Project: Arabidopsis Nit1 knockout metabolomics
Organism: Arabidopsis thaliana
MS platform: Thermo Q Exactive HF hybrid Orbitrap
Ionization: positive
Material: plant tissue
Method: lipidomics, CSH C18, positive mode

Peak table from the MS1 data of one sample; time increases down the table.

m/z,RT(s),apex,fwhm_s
869.684,410,9.1e5,4
894.620,411,2.9e6,5
577.519,411,1.3e6,3
688.609,411,1.3e6,4
748.661,411,1.1e6,4
916.603,411,1.1e6,5
784.661,411,1.1e6,5
640.589,411,1.0e6,4
863.696,411,9.4e5,4
749.624,411,8.9e5,4
550.629,411,7.9e5,4
313.274,411,7.7e5,4
339.290,411,6.9e5,3
858.740,411,6.0e5,3
789.617,411,5.4e5,4
633.487,411,5.1e5,4
552.433,411,9.3e5,4
842.665,412,3.1e6,4
191.107,412,8.0e5,4
1002.754,412,7.6e5,4
976.738,412,6.1e5,5
1024.736,412,5.2e5,3
922.292,412,4.9e5,4
664.625,413,3.0e6,4
150.027,413,2.5e6,43
686.607,413,1.5e6,4
732.667,413,1.5e6,4
737.622,413,6.5e5,4
679.619,413,6.1e5,4
808.550,413,5.7e5,6
714.657,413,5.3e5,4
638.609,414,2.0e6,4
848.581,414,1.1e6,5
660.591,414,9.6e5,3
141.001,414,4.1e6,9
424.794,414,1.7e6,7
852.675,415,1.0e6,4
857.628,415,9.0e5,4
425.296,416,9.0e5,5
682.636,416,7.6e5,4
228.105,416,6.9e5,59
812.617,416,7.1e5,4
704.617,416,6.1e5,4
850.675,416,1.4e6,5
828.693,416,1.1e6,4
656.620,416,7.8e5,4
678.603,416,5.7e5,4
761.591,416,5.1e5,4
668.619,417,6.6e5,5
756.636,417,5.7e5,3
690.602,417,5.2e5,5
131.163,418,1.8e6,7
901.549,418,2.5e6,4
150.027,418,2.5e6,5
411.786,418,1.6e6,6
413.267,418,1.4e6,27
887.569,418,1.3e6,4
923.530,418,5.9e5,4
822.565,419,9.5e5,5
666.603,420,1.2e6,4
659.502,420,7.2e5,4
603.534,420,6.0e5,3
341.306,420,5.3e5,4
664.588,421,4.8e6,4
669.544,421,3.3e6,4
648.537,421,9.1e5,3
870.598,421,6.9e5,3
163.133,421,1.7e6,3
848.616,422,2.4e6,4
156.113,422,1.0e6,33
816.724,422,2.2e6,5
494.530,422,1.7e6,3
906.701,422,8.6e5,3
821.680,422,7.3e5,7
1007.718,422,5.9e5,2
884.719,422,4.6e5,4
236.168,423,2.0e6,57
822.600,423,5.0e6,4
868.681,423,2.0e6,4
806.535,423,1.4e6,4
844.581,423,1.2e6,5
209.081,423,9.5e5,7
191.071,423,6.5e5,9
769.488,423,4.7e5,9
880.686,424,2.2e6,4
858.704,424,1.8e6,3
887.570,424,7.8e5,4
700.647,424,5.7e5,4
1057.733,424,4.5e5,3
403.771,424,4.5e5,3
279.153,425,7.1e5,5
131.163,425,1.9e6,8
679.618,425,6.4e5,4
1024.759,426,6.4e5,4
1031.716,427,4.6e5,4
784.661,427,4.2e6,4
789.616,427,1.9e6,4
746.610,427,1.9e6,4
749.622,427,1.2e6,6
798.641,427,2.4e6,6
803.596,427,1.5e6,5
258.098,427,6.5e5,62
411.786,428,6.7e5,4
680.704,429,7.5e5,4
828.761,429,6.0e5,4
747.681,429,3.2e6,5
805.684,429,2.3e6,4
800.729,429,1.6e6,5
766.695,429,1.3e6,4
302.145,429,1.0e6,28
615.580,429,6.6e5,4
434.825,429,5.4e5,4
697.630,429,4.5e5,3
765.692,430,1.7e6,5
214.102,430,1.4e6,24
214.106,430,5.6e5,3
845.627,431,1.5e6,4
470.436,431,2.9e6,3
688.623,431,7.1e5,3
818.226,431,6.7e5,3
787.601,432,3.8e6,3
840.673,432,2.5e6,3
666.640,432,1.9e6,4
448.841,432,7.9e5,3
810.677,432,7.6e5,3
896.673,432,6.4e5,4
678.640,432,4.8e5,3
141.001,433,4.2e6,33
640.624,433,1.5e6,3
852.674,433,9.7e5,3
705.620,433,5.8e5,2
709.655,433,4.6e5,6
765.617,433,1.6e6,5
216.095,433,9.7e5,59
886.654,433,6.9e5,4
593.276,434,1.2e6,2
652.624,434,8.5e5,3
872.021,434,8.3e5,3
218.642,434,7.4e5,3
910.531,434,4.9e5,7
784.548,434,1.2e6,3
708.651,434,1.2e6,7
870.565,434,1.1e6,4
159.011,434,8.8e5,37
872.106,434,7.2e5,3
856.549,435,1.7e6,3
871.108,435,1.2e6,3
218.147,435,4.5e6,4
840.968,435,1.6e6,5
903.877,435,1.4e6,3
812.559,435,1.1e6,4
841.919,435,9.6e5,5
904.942,435,8.7e5,5
214.085,437,2.1e6,5
850.598,438,1.8e6,7
828.692,438,1.7e6,4
214.101,438,1.2e6,4
864.562,438,5.5e5,2
978.753,439,1.8e6,3
868.646,439,9.7e5,4
575.505,439,7.0e5,3
995.779,439,6.1e5,3
425.802,439,1.6e6,7
704.617,439,1.5e6,3
882.645,439,1.2e6,3
909.528,439,7.6e5,4
325.221,439,5.6e5,7
840.646,439,1.5e6,3
620.576,439,1.2e6,3
747.681,439,1.0e6,4
720.630,439,6.2e5,3
1004.769,439,5.7e5,2
805.683,440,5.3e5,3
898.735,440,1.3e6,6
920.717,441,6.9e5,4
163.133,441,1.8e6,31
214.101,442,1.3e6,6
214.074,442,7.3e5,8
131.162,442,1.8e6,11
836.615,442,7.3e5,4
530.528,442,6.2e5,4
721.596,443,9.2e5,4
229.122,443,5.4e5,3
411.786,443,4.8e5,5
787.601,443,3.6e6,6
765.617,443,1.3e6,3
595.651,443,1.3e6,3
810.678,443,1.0e6,3
608.541,443,9.7e5,6
901.548,443,9.4e5,3
436.342,443,6.2e5,7
798.640,443,6.0e5,6
553.604,443,5.8e5,3
395.368,443,5.0e5,5
859.643,444,4.8e6,3
895.031,444,9.0e5,3
996.311,444,5.8e5,3
160.023,444,6.5e5,6
814.672,445,4.8e6,4
397.383,445,2.8e6,5
